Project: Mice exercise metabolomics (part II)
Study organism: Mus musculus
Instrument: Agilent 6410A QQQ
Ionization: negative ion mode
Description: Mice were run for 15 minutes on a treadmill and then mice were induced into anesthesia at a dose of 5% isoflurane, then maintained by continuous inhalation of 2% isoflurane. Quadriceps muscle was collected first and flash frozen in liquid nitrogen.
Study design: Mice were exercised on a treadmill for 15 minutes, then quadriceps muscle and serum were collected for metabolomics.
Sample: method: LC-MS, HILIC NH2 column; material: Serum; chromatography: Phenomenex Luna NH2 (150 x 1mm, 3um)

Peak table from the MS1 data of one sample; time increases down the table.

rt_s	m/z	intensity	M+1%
39	209.070	1.7e3	-
39	285.050	1.1e3	-
40	121.033	9.9e2	-
40	257.050	6.9e2	-
42	235.002	1.1e3	-
42	487.298	8.8e2	31
42	234.006	7.8e2	-
43	199.173	1.2e3	-
43	293.177	7.0e2	-
44	241.220	1.4e3	-
45	174.957	1.2e3	-
45	186.977	8.9e2	-
46	263.061	1.3e3	-
46	255.824	9.7e2	-
46	269.249	9.7e2	-
46	211.070	9.5e2	-
46	253.221	8.4e2	-
46	257.822	7.9e2	-
47	136.939	1.7e3	-
47	185.158	7.9e2	-
47	198.962	7.7e2	-
49	794.952	9.8e2	-
50	280.986	8.1e2	-
50	235.186	7.8e2	-
51	329.101	8.8e2	-
52	209.073	1.3e3	-
52	330.976	7.8e2	-
53	286.103	9.9e2	-
53	705.993	9.7e2	-
54	265.147	1.0e3	-
54	134.978	7.3e2	-
54	194.056	7.2e2	-
56	248.046	1.7e3	-
56	316.065	7.6e2	-
56	192.071	7.1e2	-
58	130.994	1.2e3	-
59	325.026	1.1e3	-
60	257.050	6.8e2	-
61	274.055	1.5e3	-
61	257.821	9.3e2	-
61	341.029	8.3e2	-
62	253.020	9.5e2	-
64	152.941	1.4e3	-
64	126.908	1.0e3	-
66	138.943	7.8e2	-
67	281.248	8.9e2	-
67	253.220	7.3e2	-
68	194.908	1.3e3	-
68	234.005	8.5e2	-
68	330.979	8.2e2	-
69	326.032	1.0e3	-
69	257.822	9.1e2	-
69	195.037	7.0e2	-
70	258.924	1.7e3	-
70	345.091	8.1e2	-
70	293.181	7.3e2	-
70	254.961	6.9e2	-
73	277.125	7.9e2	-
75	211.067	1.2e3	-
76	225.084	1.3e3	-
76	325.023	1.2e3	-
76	255.826	8.5e2	-
76	694.958	8.0e2	-
76	192.072	7.5e2	-
77	275.109	1.2e3	-
77	262.070	8.1e2	-
77	312.911	7.6e2	-
78	293.181	8.7e2	-
79	241.220	1.3e3	-
79	286.106	1.1e3	-
79	186.976	9.0e2	-
81	487.286	7.6e2	-
83	235.000	8.5e2	-
83	198.961	8.1e2	-
83	330.978	7.7e2	-
83	330.086	7.0e2	-
83	261.135	6.9e2	-
84	281.250	1.1e3	-
85	205.058	7.7e2	-
85	253.219	7.4e2	-
86	199.173	1.4e3	-
87	230.988	1.3e3	-
88	177.045	1.6e3	-
88	265.149	1.0e3	-
88	253.021	8.3e2	-
89	267.030	7.7e2	-
90	330.982	1.0e3	-
90	275.113	9.9e2	-
90	326.031	8.8e2	-
91	227.204	1.6e3	-
91	234.010	7.0e2	-
92	130.997	9.1e2	-
92	293.177	7.1e2	-
92	380.978	6.9e2	-
93	149.013	1.7e3	-
93	180.994	1.2e3	-
94	868.188	1.7e3	-
94	719.148	1.6e3	59
94	209.071	1.5e3	-
94	263.057	1.5e3	-
